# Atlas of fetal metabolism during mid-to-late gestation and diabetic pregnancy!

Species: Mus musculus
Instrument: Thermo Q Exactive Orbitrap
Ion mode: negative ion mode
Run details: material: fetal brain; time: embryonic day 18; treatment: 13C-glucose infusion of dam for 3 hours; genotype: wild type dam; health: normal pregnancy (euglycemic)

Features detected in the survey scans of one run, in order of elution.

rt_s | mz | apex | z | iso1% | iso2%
998 | 370.891 | 8.9e3 | - | - | -
998 | 99.007 | 8.5e3 | - | - | -
1001 | 250.946 | 2.0e5 | - | - | -
1001 | 172.969 | 1.9e5 | - | - | -
1001 | 156.941 | 1.4e5 | - | - | -
1001 | 354.877 | 4.5e4 | - | - | -
1001 | 182.938 | 2.7e4 | - | - | -
1001 | 288.894 | 1.9e4 | - | - | -
1001 | 182.995 | 1.8e4 | - | - | -
1001 | 212.949 | 1.8e4 | - | - | -
1001 | 141.965 | 1.6e4 | - | - | -
1001 | 190.917 | 9.7e3 | - | - | -
1001 | 316.880 | 9.5e3 | - | - | -
1001 | 216.914 | 9.4e3 | - | - | -
1001 | 260.128 | 9.3e3 | - | - | -
1001 | 274.917 | 8.9e3 | - | - | -
1005 | 232.948 | 1.6e4 | - | - | -
1005 | 256.889 | 1.3e4 | - | - | -
1005 | 232.936 | 1.1e4 | - | - | -
1005 | 447.993 | 1.1e4 | - | - | -
1005 | 328.886 | 1.0e4 | - | - | -
1008 | 288.069 | 1.5e4 | - | - | -
1008 | 173.968 | 1.1e4 | - | - | -
1012 | 168.959 | 2.7e4 | - | - | -
1012 | 270.892 | 1.1e4 | - | - | -
1015 | 254.918 | 1.3e5 | - | - | -
1015 | 154.958 | 4.6e4 | - | - | -
1015 | 154.970 | 2.7e4 | - | - | -
1015 | 292.915 | 1.5e4 | - | - | -
1015 | 238.890 | 1.5e4 | - | - | -
1015 | 410.833 | 9.0e3 | - | - | -
1019 | 255.917 | 1.6e4 | - | - | -
1019 | 138.981 | 1.0e4 | - | - | -
1022 | 118.007 | 1.4e4 | - | - | -
1022 | 75.993 | 1.0e4 | - | - | -
1026 | 251.946 | 2.1e4 | - | - | -
1026 | 252.942 | 2.1e4 | - | - | -
1026 | 176.934 | 1.6e4 | - | - | -
1026 | 296.881 | 1.5e4 | - | - | -
1026 | 160.908 | 9.4e3 | - | - | -
1029 | 156.907 | 2.3e4 | - | - | -
1029 | 299.862 | 1.8e4 | - | - | -
1029 | 158.907 | 1.0e4 | - | - | -
1029 | 346.875 | 1.0e4 | - | - | -
1033 | 256.914 | 1.1e4 | - | - | -
1036 | 336.866 | 2.2e4 | - | - | -
1036 | 520.806 | 9.1e3 | - | - | -
1043 | 182.997 | 2.1e4 | - | - | -
1043 | 304.919 | 9.0e3 | - | - | -
1046 | 194.951 | 1.2e5 | - | - | -
1046 | 294.910 | 4.1e4 | - | - | -
1046 | 376.858 | 3.3e4 | - | - | -
1046 | 231.914 | 1.1e4 | - | - | -
1046 | 185.026 | 9.8e3 | - | - | -
1046 | 238.887 | 9.0e3 | - | - | -
1050 | 194.963 | 1.6e4 | - | - | -
1050 | 320.889 | 1.2e4 | - | - | -
1053 | 272.017 | 2.8e4 | - | - | -
1053 | 114.950 | 2.3e4 | - | - | -
1053 | 182.941 | 1.1e4 | - | - | -
1053 | 120.995 | 1.0e4 | - | - | -
1057 | 182.937 | 3.2e4 | - | - | -
1057 | 306.896 | 2.3e4 | - | - | -
1057 | 189.957 | 1.8e4 | - | - | -
1057 | 258.946 | 1.8e4 | - | - | -
1057 | 316.043 | 1.4e4 | - | - | -
1057 | 294.922 | 1.0e4 | - | - | -
1060 | 180.956 | 1.2e5 | 1 | 14 | -
1060 | 234.943 | 5.3e4 | - | - | -
1060 | 342.871 | 1.8e4 | - | - | -
1060 | 300.903 | 1.6e4 | - | - | -
1060 | 247.929 | 1.6e4 | - | - | -
1060 | 224.946 | 1.3e4 | - | - | -
1060 | 227.914 | 1.2e4 | - | - | -
1060 | 344.851 | 9.9e3 | - | - | -
1060 | 208.952 | 9.4e3 | - | - | -
1060 | 132.965 | 8.6e3 | - | - | -
1064 | 222.913 | 9.8e4 | - | - | -
1064 | 290.028 | 5.2e4 | - | - | -
1064 | 248.926 | 2.0e4 | - | - | -
1064 | 276.900 | 1.9e4 | - | - | -
1064 | 260.922 | 1.7e4 | - | - | -
1064 | 355.999 | 1.1e4 | - | - | -
1064 | 323.872 | 9.2e3 | - | - | -
1067 | 224.914 | 5.1e4 | - | - | -
1067 | 288.885 | 2.2e4 | - | - | -
1067 | 247.911 | 1.9e4 | - | - | -
1067 | 298.939 | 1.4e4 | - | - | -
1070 | 246.928 | 1.1e5 | - | - | -
1070 | 312.010 | 6.7e4 | - | - | -
1070 | 182.956 | 6.2e4 | - | - | -
1070 | 312.900 | 6.0e4 | - | - | -
1070 | 262.907 | 4.0e4 | - | - | -
1070 | 426.853 | 2.1e4 | - | - | -
1070 | 382.863 | 1.9e4 | - | - | -
1070 | 206.936 | 1.7e4 | - | - | -
1070 | 460.841 | 1.5e4 | - | - | -
1070 | 229.949 | 1.1e4 | - | - | -
1070 | 234.956 | 1.1e4 | - | - | -
1070 | 292.906 | 1.0e4 | - | - | -
1070 | 271.906 | 9.7e3 | - | - | -
1074 | 377.981 | 5.4e4 | - | - | -
1074 | 264.907 | 4.0e4 | - | - | -
1074 | 300.915 | 3.8e4 | - | - | -
1074 | 448.834 | 2.2e4 | - | - | -
1074 | 316.891 | 2.1e4 | - | - | -
1074 | 286.921 | 1.6e4 | - | - | -
1074 | 240.948 | 1.1e4 | - | - | -
1078 | 266.928 | 1.2e5 | - | - | -
1078 | 328.877 | 7.0e4 | - | - | -
1078 | 394.848 | 6.2e4 | - | - | -
1078 | 434.840 | 3.8e4 | - | - | -
1078 | 352.892 | 3.8e4 | - | - | -
1078 | 370.871 | 3.6e4 | - | - | -
1078 | 388.863 | 2.4e4 | - | - | -
1078 | 239.928 | 2.3e4 | - | - | -
1078 | 417.973 | 2.3e4 | - | - | -
1078 | 330.879 | 2.3e4 | - | - | -
1078 | 146.964 | 2.0e4 | - | - | -
1078 | 406.879 | 1.8e4 | - | - | -
1078 | 295.921 | 1.3e4 | - | - | -
1078 | 335.880 | 1.1e4 | - | - | -
1081 | 372.891 | 9.8e4 | - | - | -
1081 | 303.901 | 7.9e4 | - | - | -
1081 | 364.871 | 6.3e4 | - | - | -
1081 | 438.863 | 6.2e4 | - | - | -
1081 | 291.894 | 6.2e4 | - | - | -
1081 | 332.899 | 5.7e4 | - | - | -
1081 | 418.864 | 5.4e4 | - | - | -
1081 | 306.920 | 5.0e4 | - | - | -
1081 | 250.919 | 4.9e4 | - | - | -
1081 | 311.889 | 4.4e4 | - | - | -
1081 | 283.905 | 3.1e4 | - | - | -
1081 | 436.842 | 2.7e4 | - | - | -
1081 | 378.871 | 2.7e4 | - | - | -
1081 | 338.883 | 2.6e4 | - | - | -
1081 | 500.810 | 2.3e4 | - | - | -
1081 | 524.827 | 2.2e4 | - | - | -
1081 | 371.868 | 2.1e4 | - | - | -
1081 | 313.900 | 2.1e4 | - | - | -
1081 | 292.910 | 1.9e4 | - | - | -
1081 | 304.899 | 1.9e4 | - | - | -
1081 | 258.908 | 1.8e4 | - | - | -
1081 | 432.855 | 1.8e4 | - | - | -
1081 | 483.944 | 1.8e4 | - | - | -
1081 | 589.908 | 1.6e4 | - | - | -
1081 | 611.953 | 1.6e4 | - | - | -
1085 | 356.883 | 9.2e4 | - | - | -
1085 | 409.865 | 7.5e4 | - | - | -
1085 | 336.887 | 7.2e4 | - | - | -
1085 | 495.832 | 6.2e4 | - | - | -
1085 | 462.847 | 6.0e4 | - | - | -
1085 | 397.857 | 5.6e4 | - | - | -
1085 | 366.883 | 5.5e4 | - | - | -
1085 | 344.875 | 5.5e4 | - | - | -
1085 | 503.821 | 5.2e4 | - | - | -
1085 | 389.868 | 4.8e4 | - | - | -
1085 | 478.855 | 4.6e4 | - | - | -
1085 | 417.853 | 4.6e4 | - | - | -
1085 | 399.868 | 4.5e4 | - | - | -
1085 | 450.839 | 4.4e4 | - | - | -
1085 | 442.850 | 4.3e4 | - | - | -
1085 | 373.883 | 4.1e4 | - | - | -
1085 | 333.897 | 3.9e4 | - | - | -
1085 | 384.874 | 2.9e4 | - | - | -
1085 | 346.886 | 2.8e4 | - | - | -
1085 | 470.834 | 2.8e4 | - | - | -
1085 | 101.979 | 2.6e4 | - | - | -
1085 | 210.079 | 2.2e4 | - | - | -
1085 | 396.859 | 1.7e4 | - | - | -
1085 | 193.106 | 1.6e4 | - | - | -
1085 | 606.776 | 1.6e4 | - | - | -
1085 | 458.825 | 1.5e4 | - | - | -
1085 | 269.247 | 1.4e4 | - | - | -
1088 | 505.831 | 6.3e4 | - | - | -
1088 | 548.813 | 4.6e4 | - | - | -
1088 | 386.878 | 4.5e4 | - | - | -
1088 | 515.828 | 4.5e4 | - | - | -
1088 | 419.864 | 4.5e4 | - | - | -
1088 | 452.850 | 4.2e4 | - | - | -
1088 | 558.813 | 4.0e4 | - | - | -
1088 | 485.835 | 3.8e4 | - | - | -
1088 | 568.810 | 3.4e4 | - | - | -
1088 | 523.816 | 3.3e4 | - | - | -
1088 | 439.860 | 3.2e4 | - | - | -
1088 | 556.802 | 3.1e4 | - | - | -
1088 | 576.798 | 2.8e4 | - | - | -
1088 | 591.799 | 2.6e4 | - | - | -
1088 | 182.945 | 2.5e4 | - | - | -
1088 | 472.847 | 2.5e4 | - | - | -
1088 | 182.979 | 2.4e4 | - | - | -
1088 | 682.763 | 2.0e4 | - | - | -
1088 | 555.806 | 1.9e4 | - | - | -
1088 | 661.772 | 1.7e4 | - | - | -
1091 | 484.848 | 1.2e5 | - | - | -
1091 | 368.381 | 6.8e4 | 2 | 63 | -
1091 | 182.954 | 6.4e4 | - | - | -
1091 | 538.817 | 4.1e4 | - | - | -
1091 | 644.781 | 3.5e4 | - | - | -
1091 | 758.748 | 3.0e4 | - | - | -
1091 | 441.861 | 2.8e4 | - | - | -
1091 | 697.763 | 2.4e4 | - | - | -
1091 | 864.710 | 2.1e4 | - | - | -
1095 | 632.788 | 1.8e5 | 1 | 16 | -
1095 | 791.735 | 1.1e5 | - | - | -
1095 | 908.701 | 1.0e5 | - | - | -
1095 | 683.435 | 9.1e4 | - | - | -
1095 | 401.367 | 9.0e4 | - | - | -
1095 | 348.385 | 7.5e4 | 2 | 60 | -
1095 | 789.399 | 7.3e4 | - | - | -
1095 | 601.800 | 6.6e4 | - | - | -
1095 | 732.088 | 6.6e4 | - | - | -
1095 | 754.078 | 5.7e4 | - | - | -
1095 | 707.764 | 5.5e4 | - | - | -
1095 | 343.894 | 5.1e4 | - | - | -
1095 | 749.756 | 5.0e4 | - | - | -
1095 | 866.710 | 4.9e4 | - | - | -
1095 | 772.240 | 4.6e4 | 2 | 97 | -
1095 | 643.792 | 4.5e4 | - | - | -
1095 | 950.684 | 4.3e4 | - | - | -
1095 | 590.811 | 4.2e4 | - | - | -
1095 | 655.284 | 2.9e4 | - | - | -
1095 | 295.404 | 2.6e4 | - | - | -
1095 | 683.769 | 2.6e4 | - | - | -
1095 | 769.765 | 2.4e4 | - | - | -
1095 | 79.863 | 1.7e4 | - | - | -
1098 | 685.770 | 2.1e5 | 1 | 15 | -
1098 | 546.821 | 1.9e5 | - | - | -
1098 | 738.752 | 1.6e5 | 1 | 22 | -
1098 | 771.738 | 1.5e5 | 1 | 30 | -
1098 | 654.783 | 1.4e5 | - | - | -
1098 | 453.847 | 8.9e4 | - | - | -
1098 | 314.898 | 8.8e4 | - | - | -
1098 | 877.702 | 8.6e4 | - | - | -
1098 | 802.735 | 8.4e4 | - | - | -
1098 | 844.716 | 8.4e4 | - | - | -
1098 | 696.771 | 7.1e4 | - | - | -
1098 | 897.700 | 7.1e4 | - | - | -
1098 | 124.000 | 5.7e4 | - | - | -
1098 | 613.294 | 5.5e4 | 2 | 111 | -
1098 | 860.042 | 5.4e4 | - | - | -
1098 | 767.409 | 5.3e4 | - | - | -
1098 | 983.666 | 5.2e4 | - | - | -
1098 | 560.312 | 5.1e4 | - | - | -
1098 | 813.728 | 5.0e4 | - | - | -
1098 | 652.786 | 4.9e4 | - | - | -
1098 | 838.052 | 4.9e4 | - | - | -
1098 | 873.374 | 4.1e4 | - | - | -
1098 | 780.760 | 3.5e4 | - | - | -
1098 | 633.290 | 3.1e4 | 2 | 92 | -
1098 | 724.767 | 3.1e4 | - | - | -
1098 | 782.070 | 2.8e4 | - | - | -
1098 | 789.733 | 2.5e4 | - | - | -
1098 | 970.675 | 2.3e4 | - | - | -
1102 | 277.923 | 1.5e5 | - | - | -
1102 | 134.984 | 1.3e5 | - | - | -
1102 | 268.923 | 1.3e5 | - | - | -
1102 | 237.931 | 1.1e5 | - | - | -
1102 | 378.884 | 9.8e4 | - | - | -
1102 | 100.972 | 9.3e4 | - | - | -
1102 | 526.825 | 8.6e4 | - | - | -
1102 | 100.987 | 8.2e4 | - | - | -
1102 | 182.987 | 7.4e4 | - | - | -
1102 | 760.746 | 6.7e4 | - | - | -
1102 | 82.973 | 6.5e4 | - | - | -
1102 | 187.954 | 6.0e4 | - | - | -
1102 | 246.941 | 5.9e4 | - | - | -
1102 | 356.902 | 5.6e4 | - | - | -
1102 | 165.971 | 5.3e4 | - | - | -
1102 | 666.276 | 5.3e4 | 2 | 64 | -
1102 | 100.988 | 4.4e4 | - | - | -
1102 | 719.258 | 4.4e4 | 2 | 93 | -
1102 | 253.926 | 3.8e4 | - | - | -
1102 | 686.272 | 3.7e4 | - | - | -
1102 | 817.392 | 3.5e4 | - | - | -
1102 | 100.978 | 3.4e4 | - | - | -
1102 | 739.255 | 3.1e4 | 2 | 112 | -
1102 | 164.976 | 3.0e4 | - | - | -
1102 | 293.918 | 3.0e4 | - | - | -
1102 | 788.732 | 2.9e4 | - | - | -
1102 | 830.727 | 2.9e4 | - | - | -
1102 | 183.023 | 2.7e4 | - | - | -
1102 | 825.222 | 2.7e4 | - | - | -
1102 | 449.858 | 2.6e4 | - | - | -
1102 | 359.889 | 2.5e4 | - | - | -
1102 | 821.714 | 2.4e4 | - | - | -
1102 | 168.971 | 2.3e4 | - | - | -
1102 | 810.727 | 2.2e4 | - | - | -
1102 | 131.966 | 2.2e4 | - | - | -
1102 | 256.925 | 1.9e4 | - | - | -
1102 | 184.938 | 1.7e4 | - | - | -
1105 | 100.000 | 1.8e5 | - | - | -
1105 | 200.956 | 1.3e5 | - | - | -
1105 | 122.981 | 7.9e4 | - | - | -
1105 | 122.970 | 7.5e4 | - | - | -
1105 | 122.961 | 5.8e4 | - | - | -
1105 | 147.961 | 5.8e4 | - | - | -
1105 | 178.974 | 4.9e4 | - | - | -
1105 | 122.962 | 4.5e4 | - | - | -
1105 | 852.710 | 4.4e4 | - | - | -
1105 | 160.963 | 4.3e4 | - | - | -
1105 | 81.989 | 3.8e4 | - | - | -
1105 | 715.750 | 3.8e4 | - | - | -
1105 | 183.028 | 3.7e4 | - | - | -
1105 | 188.966 | 3.6e4 | - | - | -
1105 | 84.989 | 3.4e4 | - | - | -
1105 | 114.999 | 3.3e4 | - | - | -
1105 | 204.969 | 3.3e4 | - | - | -
1105 | 228.956 | 3.1e4 | - | - | -
1105 | 958.671 | 2.7e4 | - | - | -
1105 | 166.979 | 2.6e4 | - | - | -
1105 | 156.101 | 2.5e4 | - | - | -
1105 | 768.733 | 2.5e4 | - | - | -
1105 | 122.929 | 2.4e4 | - | - | -
1105 | 140.994 | 2.3e4 | - | - | -
1105 | 228.967 | 2.2e4 | - | - | -
1105 | 399.881 | 1.8e4 | - | - | -
1105 | 228.891 | 1.6e4 | - | - | -
1109 | 840.694 | 1.4e5 | - | - | -
1109 | 620.780 | 1.1e5 | - | - | -
1109 | 673.762 | 9.6e4 | - | - | -
1109 | 567.798 | 8.4e4 | - | - | -
1109 | 946.658 | 8.1e4 | - | - | -
1109 | 726.743 | 7.9e4 | - | - | -
1109 | 640.775 | 7.0e4 | - | - | -
1109 | 122.980 | 6.8e4 | - | - | -
1109 | 746.743 | 6.2e4 | - | - | -
1109 | 587.794 | 6.2e4 | - | - | -
1109 | 693.757 | 5.5e4 | 1 | 43 | -
1109 | 662.769 | 4.5e4 | - | - | -
1109 | 779.725 | 4.3e4 | - | - | -
1109 | 609.786 | 4.2e4 | - | - | -
1109 | 99.041 | 3.5e4 | - | - | -
1109 | 799.724 | 3.3e4 | 1 | 67 | -
1109 | 190.953 | 2.5e4 | - | - | -
1109 | 99.005 | 2.1e4 | - | - | -
1112 | 456.832 | 2.1e5 | - | - | -
1112 | 628.767 | 1.9e5 | - | - | -
1112 | 375.867 | 1.8e5 | - | - | -
1112 | 522.803 | 1.8e5 | - | - | -
1112 | 734.731 | 1.1e5 | - | - | -
1112 | 562.795 | 8.9e4 | - | - | -
1112 | 500.822 | 6.3e4 | - | - | -
1112 | 461.835 | 5.3e4 | - | - | -
1112 | 143.031 | 3.2e4 | - | - | -
1112 | 293.897 | 2.9e4 | - | - | -
1112 | 100.993 | 2.2e4 | - | - | -
1116 | 288.894 | 1.8e5 | - | - | -
1116 | 538.777 | 1.4e5 | - | - | -
1116 | 472.805 | 1.2e5 | - | - | -
1116 | 100.973 | 8.8e4 | - | - | -
1116 | 516.795 | 6.9e4 | - | - | -
1116 | 253.905 | 2.6e4 | - | - | -
1119 | 178.932 | 1.1e5 | - | - | -
1119 | 222.922 | 9.5e4 | - | - | -
1119 | 187.933 | 9.0e4 | - | - | -
1119 | 328.847 | 5.7e4 | - | - | -
1119 | 266.912 | 5.0e4 | - | - | -
1122 | 464.761 | 2.1e5 | - | - | -
1122 | 382.816 | 2.0e5 | - | - | -
1122 | 262.876 | 1.1e5 | - | - | -
1122 | 564.717 | 7.7e4 | - | - | -
1122 | 244.930 | 7.1e4 | - | - | -
1122 | 586.698 | 7.1e4 | - | - | -
1122 | 426.805 | 6.5e4 | - | - | -
1122 | 466.759 | 5.2e4 | - | - | -
1122 | 216.929 | 5.0e4 | - | - | -
1122 | 504.753 | 4.9e4 | - | - | -
1122 | 269.879 | 4.1e4 | - | - | -
1122 | 520.727 | 3.6e4 | - | - | -
1122 | 306.866 | 3.5e4 | - | - | -
1122 | 566.715 | 2.8e4 | - | - | -
1126 | 398.789 | 1.8e5 | - | - | -
1126 | 116.953 | 1.3e5 | - | - | -
1126 | 442.779 | 1.2e5 | - | - | -
1126 | 404.823 | 9.7e4 | - | - | -
1126 | 482.733 | 6.4e4 | - | - | -
1126 | 116.949 | 6.1e4 | - | - | -
1126 | 602.672 | 5.1e4 | - | - | -
1126 | 360.834 | 3.3e4 | - | - | -
1126 | 444.777 | 3.2e4 | - | - | -
1126 | 138.945 | 2.9e4 | - | - | -
1126 | 160.934 | 2.4e4 | - | - | -
1126 | 180.950 | 2.3e4 | - | - | -
1126 | 160.976 | 2.2e4 | - | - | -
1126 | 406.821 | 2.0e4 | - | - | -
1129 | 480.735 | 1.6e5 | - | - | -
1129 | 580.691 | 6.8e4 | - | - | -
1129 | 203.907 | 6.1e4 | - | - | -
1129 | 158.948 | 5.6e4 | - | - | -
1129 | 618.646 | 4.8e4 | - | - | -
1129 | 680.646 | 4.4e4 | - | - | -
1129 | 542.735 | 4.3e4 | - | - | -
1129 | 582.688 | 3.3e4 | - | - | -
1129 | 224.882 | 3.3e4 | - | - | -
1129 | 220.849 | 2.6e4 | - | - | -
1129 | 240.894 | 2.5e4 | - | - | -
1129 | 384.840 | 2.1e4 | - | - | -
1129 | 127.049 | 1.9e4 | - | - | -
1132 | 285.852 | 8.4e4 | - | - | -
